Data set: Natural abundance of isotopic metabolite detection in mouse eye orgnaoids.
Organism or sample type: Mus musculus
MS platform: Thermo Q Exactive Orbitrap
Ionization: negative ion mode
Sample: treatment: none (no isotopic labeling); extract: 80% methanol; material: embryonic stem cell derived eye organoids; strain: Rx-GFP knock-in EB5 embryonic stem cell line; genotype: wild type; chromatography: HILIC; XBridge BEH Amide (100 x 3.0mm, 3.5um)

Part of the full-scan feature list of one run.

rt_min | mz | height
8.58 | 116.0783 | 7.0e5
8.58 | 187.0974 | 4.6e5
8.58 | 244.1130 | 3.2e5
8.58 | 212.0595 | 2.5e5
8.58 | 116.0542 | 2.1e5
8.58 | 132.0939 | 2.1e5
8.58 | 132.0453 | 1.4e5
8.58 | 88.8210 | 1.1e5
8.58 | 171.0776 | 1.0e5
8.60 | 130.0831 | 6.9e5
8.60 | 298.1507 | 4.1e5
8.60 | 287.0519 | 3.8e5
8.60 | 174.0302 | 3.0e5
8.60 | 255.1325 | 2.2e5
8.60 | 228.0853 | 1.9e5
8.60 | 315.1413 | 1.8e5
8.60 | 305.0448 | 1.4e5
8.60 | 190.0043 | 1.4e5
8.60 | 244.0591 | 8.1e4
8.63 | 218.0330 | 5.9e5
8.63 | 115.9388 | 5.9e5
8.63 | 258.0830 | 5.4e5
8.63 | 162.9569 | 1.1e5
8.66 | 214.0486 | 5.6e5
8.66 | 115.9411 | 5.4e5
8.66 | 116.0807 | 4.3e5
8.66 | 173.0930 | 3.9e5
8.66 | 116.0609 | 3.8e5
8.66 | 114.0517 | 3.3e5
8.66 | 120.0665 | 1.5e5
8.66 | 120.0566 | 1.3e5
8.66 | 142.0873 | 1.2e5
8.69 | 184.1341 | 2.8e5
8.69 | 115.0524 | 1.8e5
8.69 | 107.0539 | 1.4e5
8.69 | 170.1186 | 8.5e4
8.71 | 89.0367 | 3.4e5
8.71 | 116.0447 | 1.2e5
8.74 | 221.1041 | 1.1e5
8.77 | 116.0865 | 2.2e5
8.77 | 159.0855 | 1.0e5
8.77 | 157.0871 | 9.1e4
8.77 | 278.1243 | 8.9e4
8.77 | 269.2118 | 8.2e4
8.77 | 257.0971 | 7.3e4
8.79 | 89.0155 | 5.3e5
8.79 | 155.0017 | 5.1e5
8.79 | 90.0476 | 3.4e5
8.79 | 196.0727 | 1.6e5
8.79 | 117.0782 | 1.5e5
8.79 | 214.9478 | 1.0e5
8.82 | 88.9363 | 7.0e5
8.82 | 310.1506 | 6.3e5
8.82 | 196.0106 | 5.2e5
8.82 | 315.0932 | 4.9e5
8.82 | 376.1250 | 4.4e5
8.82 | 179.0635 | 2.3e5
8.82 | 376.0743 | 2.3e5
8.82 | 271.1037 | 1.5e5
8.82 | 114.0208 | 1.2e5
8.82 | 178.9911 | 1.0e5
8.82 | 265.1408 | 9.0e4
8.82 | 191.0561 | 8.7e4
8.85 | 122.0328 | 2.0e5
8.85 | 74.0071 | 1.0e5
8.85 | 215.1175 | 8.7e4
8.85 | 89.2011 | 8.4e4
8.85 | 233.1545 | 8.4e4
8.87 | 240.0804 | 5.3e5
8.87 | 182.0570 | 2.2e5
8.87 | 114.0893 | 2.1e5
8.87 | 92.0587 | 2.0e5
8.87 | 88.0186 | 6.7e4
8.90 | 321.0802 | 2.2e5
8.90 | 114.0883 | 2.0e5
8.90 | 114.0244 | 1.2e5
8.90 | 222.1347 | 8.2e4
8.90 | 215.3646 | 6.0e4
8.90 | 150.0560 | 6.0e4
8.93 | 275.0535 | 5.8e5
8.93 | 130.0823 | 4.6e5
8.93 | 125.0244 | 4.1e5
8.93 | 277.0508 | 2.4e5
8.93 | 241.0117 | 2.1e5
8.93 | 256.0675 | 2.0e5
8.93 | 217.0379 | 2.0e5
8.93 | 114.0614 | 1.8e5
8.93 | 225.0616 | 1.6e5
8.93 | 92.1280 | 1.3e5
8.93 | 179.1200 | 1.2e5
8.93 | 129.9313 | 1.0e5
8.93 | 226.0647 | 8.4e4
8.93 | 128.0544 | 7.6e4
8.93 | 105.0667 | 7.5e4
8.93 | 130.0713 | 6.1e4
8.93 | 178.8028 | 5.8e4
8.95 | 272.0976 | 6.6e5
8.95 | 85.0299 | 4.8e5
8.95 | 359.1197 | 4.2e5
8.95 | 89.0345 | 2.8e5
8.95 | 173.0819 | 2.4e5
8.95 | 115.0530 | 2.0e5
8.95 | 211.0013 | 2.0e5
8.95 | 95.0146 | 1.9e5
8.95 | 145.0505 | 1.7e5
8.95 | 115.9411 | 1.2e5
8.95 | 156.0777 | 1.2e5
8.95 | 241.0817 | 1.1e5
8.95 | 145.0795 | 1.0e5
8.95 | 99.0461 | 1.0e5
8.95 | 136.0486 | 9.8e4
8.95 | 214.9488 | 9.5e4
8.95 | 143.0714 | 9.1e4
8.95 | 344.1354 | 8.1e4
8.95 | 309.1189 | 7.3e4
8.95 | 179.3083 | 7.2e4
8.95 | 376.1109 | 6.3e4
8.98 | 88.9373 | 4.9e5
8.98 | 114.0592 | 4.2e5
8.98 | 222.0618 | 1.2e5
8.98 | 132.0123 | 9.5e4
9.01 | 217.0363 | 2.0e5
9.01 | 130.0951 | 1.3e5
9.04 | 181.0602 | 4.2e5
9.04 | 83.0142 | 1.9e5
9.04 | 219.0984 | 1.5e5
9.04 | 366.1092 | 1.3e5
9.04 | 253.2172 | 9.0e4
9.04 | 140.0627 | 7.4e4
9.04 | 72.9931 | 6.8e4
9.06 | 367.1056 | 4.4e5
9.06 | 221.0664 | 4.0e5
9.06 | 321.0680 | 1.4e5
9.06 | 215.0682 | 1.3e5
9.06 | 268.1035 | 1.3e5
9.06 | 222.0981 | 1.2e5
9.06 | 100.0235 | 1.1e5
9.06 | 155.0461 | 1.1e5
9.06 | 298.1144 | 8.0e4
9.06 | 242.0514 | 7.5e4
9.06 | 149.0606 | 7.1e4
9.09 | 118.0411 | 2.7e5
9.09 | 337.0543 | 1.9e5
9.09 | 238.0930 | 1.7e5
9.09 | 223.0199 | 1.3e5
9.09 | 118.0590 | 1.2e5
9.09 | 293.0459 | 1.0e5
9.09 | 97.0303 | 9.6e4
9.09 | 146.0822 | 7.0e4
9.09 | 147.0298 | 5.6e4
9.09 | 131.0171 | 4.2e4
9.09 | 62.0213 | 3.5e4
9.12 | 129.0193 | 1.1e5
9.12 | 281.1632 | 1.0e5
9.12 | 89.0069 | 9.5e4
9.12 | 141.0044 | 7.3e4
9.12 | 88.8209 | 6.5e4
9.12 | 130.0418 | 5.8e4
9.12 | 126.9969 | 4.4e4
9.14 | 88.9122 | 8.1e4
9.14 | 88.0045 | 6.3e4
9.14 | 290.0883 | 5.6e4
9.17 | 89.0345 | 4.7e5
9.17 | 89.0435 | 3.1e5
9.17 | 165.0193 | 2.8e5
9.17 | 107.0538 | 9.1e4
9.20 | 89.0708 | 1.1e5
9.20 | 159.0664 | 9.5e4
9.20 | 283.0284 | 9.4e4
9.20 | 143.0714 | 8.9e4
9.20 | 199.1703 | 6.0e4
9.20 | 203.0294 | 5.9e4
9.22 | 89.0346 | 5.4e5
9.22 | 106.0413 | 2.7e5
9.22 | 83.0252 | 2.0e5
9.22 | 92.1277 | 1.4e5
9.22 | 175.0724 | 1.3e5
9.22 | 227.2014 | 8.4e4
9.25 | 101.0613 | 9.6e4
9.25 | 136.0403 | 5.8e4
9.28 | 132.0665 | 1.0e5
9.31 | 275.1076 | 2.0e5
9.31 | 288.0759 | 1.7e5
9.31 | 306.0957 | 1.6e5
9.31 | 251.0969 | 1.0e5
9.31 | 143.0213 | 6.5e4
9.31 | 127.0009 | 6.0e4
9.31 | 127.0148 | 5.1e4
9.33 | 88.9358 | 6.5e5
9.33 | 179.0383 | 2.2e5
9.33 | 116.0254 | 7.9e4
9.33 | 117.0778 | 5.0e4
9.36 | 185.0812 | 4.6e4
9.36 | 112.0223 | 3.6e4
9.39 | 166.0509 | 1.8e5
9.39 | 89.0085 | 1.2e5
9.39 | 89.0697 | 1.1e5
9.39 | 95.0256 | 8.0e4
9.39 | 137.0243 | 6.7e4
9.39 | 121.0326 | 6.5e4
9.39 | 99.0460 | 6.0e4
9.39 | 378.1609 | 5.6e4
9.39 | 152.0716 | 5.1e4
9.39 | 193.9449 | 5.0e4
9.41 | 233.0865 | 7.7e5
9.41 | 147.0675 | 3.8e5
9.41 | 152.9863 | 3.5e5
9.41 | 182.9701 | 3.1e5
9.41 | 280.9468 | 1.8e5
9.41 | 435.0316 | 7.0e4
9.41 | 90.0056 | 5.5e4
9.41 | 114.0234 | 5.3e4
9.41 | 115.0762 | 5.1e4
9.41 | 146.0821 | 5.0e4
9.44 | 92.0381 | 2.4e5
9.44 | 202.0155 | 2.0e5
9.44 | 247.9999 | 1.5e5
9.44 | 118.0296 | 1.1e5
9.44 | 245.0971 | 6.5e4
9.44 | 231.0920 | 6.4e4
9.44 | 164.9541 | 5.9e4
9.44 | 293.0278 | 5.8e4
9.44 | 320.9971 | 5.4e4
9.44 | 193.0979 | 3.9e4
9.47 | 214.0486 | 5.7e5
9.47 | 89.0149 | 4.3e5
9.47 | 89.0011 | 3.5e5
9.47 | 278.0436 | 3.4e5
9.47 | 116.0627 | 2.6e5
9.47 | 116.1052 | 1.3e5
9.47 | 143.9705 | 1.0e5
9.47 | 264.0940 | 8.6e4
9.47 | 436.9465 | 8.3e4
9.47 | 109.0292 | 7.2e4
9.47 | 146.0175 | 7.0e4
9.47 | 196.0592 | 5.3e4
9.47 | 106.0696 | 5.1e4
9.47 | 166.0869 | 5.0e4
9.50 | 217.9893 | 8.3e5
9.50 | 238.9937 | 6.3e5
9.50 | 336.9709 | 5.6e5
9.50 | 142.9751 | 4.2e5
9.50 | 156.9836 | 3.4e5
9.50 | 156.9839 | 3.2e5
9.50 | 434.9482 | 2.9e5
9.50 | 284.9783 | 2.1e5
9.50 | 130.1280 | 1.9e5
9.50 | 157.0447 | 1.7e5
9.50 | 131.0445 | 1.6e5
9.50 | 408.9116 | 1.5e5
9.50 | 92.0593 | 1.3e5
9.50 | 211.0824 | 1.1e5
9.50 | 113.0486 | 9.2e4
9.50 | 353.9224 | 9.0e4
9.50 | 219.9873 | 8.1e4
9.50 | 315.9665 | 7.6e4
9.50 | 630.9047 | 7.1e4
9.50 | 130.1041 | 6.4e4
9.50 | 116.0571 | 5.5e4
9.50 | 116.0786 | 5.5e4
9.50 | 392.9377 | 4.9e4
9.50 | 144.9735 | 4.3e4
9.50 | 133.0328 | 4.1e4
9.52 | 89.0348 | 4.3e5
9.52 | 548.8980 | 3.8e5
9.52 | 156.9976 | 3.6e5
9.52 | 452.9196 | 3.1e5
9.52 | 256.9659 | 3.0e5
9.52 | 382.9556 | 1.9e5
9.52 | 451.9252 | 1.7e5
9.52 | 532.9241 | 1.4e5
9.52 | 114.0195 | 1.1e5
9.52 | 494.9566 | 8.8e4
9.52 | 301.0001 | 8.5e4
9.52 | 148.0516 | 7.6e4
9.52 | 266.9878 | 7.4e4
9.52 | 157.0129 | 7.4e4
9.52 | 744.8560 | 6.9e4
9.52 | 151.0513 | 5.9e4
9.52 | 511.9202 | 5.7e4
9.52 | 132.0762 | 5.0e4
9.52 | 285.1820 | 4.9e4
9.52 | 104.0544 | 4.8e4
9.52 | 356.9406 | 4.4e4
9.52 | 235.0824 | 4.0e4
9.52 | 240.9920 | 4.0e4
9.52 | 167.0823 | 3.8e4
9.55 | 156.9378 | 1.8e5
9.55 | 269.0043 | 7.2e4
9.55 | 110.8989 | 6.1e4
9.55 | 158.0918 | 5.1e4
9.55 | 398.9783 | 4.3e4
9.58 | 130.0510 | 5.7e5
9.58 | 134.9433 | 3.5e5
9.58 | 162.9570 | 1.9e5
9.58 | 190.0156 | 1.4e5
9.58 | 218.0668 | 1.3e5
9.58 | 396.9799 | 1.3e5
9.58 | 203.0148 | 1.1e5
9.58 | 220.0218 | 8.0e4
9.58 | 157.1977 | 7.8e4
9.58 | 121.0407 | 7.1e4
9.58 | 89.0055 | 5.2e4
9.58 | 247.0155 | 4.9e4
9.60 | 228.0642 | 7.6e5
9.60 | 354.9429 | 4.6e5
9.60 | 190.0114 | 3.9e5
9.60 | 188.9995 | 3.0e5
9.60 | 130.0830 | 3.0e5
9.60 | 212.0329 | 2.9e5
9.60 | 299.0025 | 2.8e5
9.60 | 116.0678 | 2.2e5
9.60 | 328.9006 | 1.9e5
9.60 | 156.9996 | 1.7e5
9.60 | 401.9439 | 1.6e5
9.60 | 235.9998 | 1.6e5
9.60 | 214.0720 | 1.5e5
9.60 | 426.8781 | 8.6e4
9.60 | 330.8981 | 7.8e4
9.60 | 230.9233 | 7.7e4
9.60 | 181.9450 | 7.6e4
9.60 | 413.9437 | 7.5e4
9.60 | 128.0543 | 7.3e4
9.60 | 428.8747 | 6.9e4
9.60 | 244.0590 | 6.5e4
9.60 | 191.1126 | 6.1e4
9.60 | 326.0416 | 6.1e4
9.60 | 262.0486 | 4.9e4
9.60 | 127.0400 | 4.4e4
9.60 | 410.0028 | 3.7e4
9.63 | 89.0437 | 6.4e5
9.63 | 217.0118 | 3.4e5
9.63 | 188.0155 | 1.9e5
9.63 | 310.9343 | 1.5e5
9.63 | 215.0439 | 1.2e5
9.63 | 161.9729 | 8.5e4
9.63 | 506.8879 | 7.3e4
9.63 | 149.0608 | 6.7e4
9.63 | 216.0467 | 6.0e4
9.63 | 173.1017 | 4.6e4
9.63 | 143.0237 | 4.5e4
9.63 | 172.9857 | 4.1e4
9.66 | 115.0036 | 8.0e5
9.66 | 63.9623 | 4.5e5
9.66 | 303.9666 | 1.6e5
9.66 | 479.9483 | 1.5e5
9.66 | 212.9807 | 1.2e5
9.66 | 235.0159 | 1.1e5
9.66 | 64.9702 | 1.1e5
9.66 | 499.9202 | 9.9e4
9.66 | 156.9793 | 9.2e4
9.66 | 88.0184 | 7.8e4
9.66 | 480.9322 | 7.8e4
9.66 | 383.9698 | 7.6e4
9.66 | 165.0668 | 5.4e4
9.66 | 348.9138 | 4.3e4
9.69 | 252.9520 | 5.6e5
9.69 | 381.9718 | 3.1e5
9.69 | 156.9840 | 2.9e5
9.69 | 350.9293 | 2.1e5
9.69 | 646.8786 | 1.9e5
9.69 | 283.9942 | 1.8e5
9.69 | 143.9786 | 1.7e5
9.69 | 448.9065 | 9.9e4
9.69 | 577.9264 | 7.8e4
9.69 | 154.9752 | 7.6e4
9.69 | 169.0974 | 6.4e4
9.69 | 156.7830 | 5.9e4
9.69 | 365.9976 | 5.6e4
9.69 | 227.0328 | 5.4e4
9.69 | 157.0039 | 4.9e4
9.71 | 214.9963 | 1.2e5
9.71 | 228.0279 | 8.4e4
9.71 | 403.9417 | 4.9e4
9.74 | 156.9963 | 3.2e5
9.74 | 118.0448 | 1.7e5
9.74 | 157.0432 | 1.7e5
9.74 | 130.1265 | 1.6e5
9.74 | 207.9871 | 1.0e5
9.74 | 254.9878 | 6.7e4
9.77 | 274.0333 | 1.7e5
9.77 | 99.0096 | 1.4e5
9.77 | 311.9889 | 1.3e5
9.77 | 88.0439 | 1.1e5
9.77 | 409.9669 | 1.0e5
9.77 | 88.0631 | 9.3e4
9.77 | 189.0274 | 7.3e4
9.77 | 88.0189 | 7.2e4
9.77 | 449.9378 | 6.9e4
9.77 | 355.9466 | 5.5e4
9.77 | 156.9680 | 5.3e4
9.77 | 187.1338 | 4.7e4
9.77 | 539.9683 | 4.6e4
9.77 | 226.1027 | 4.2e4
9.79 | 265.0264 | 7.6e5
9.79 | 89.0439 | 6.2e5
9.79 | 118.0463 | 4.1e5
9.79 | 89.0153 | 2.8e5
9.79 | 607.9368 | 2.1e5
9.79 | 187.0207 | 1.4e5
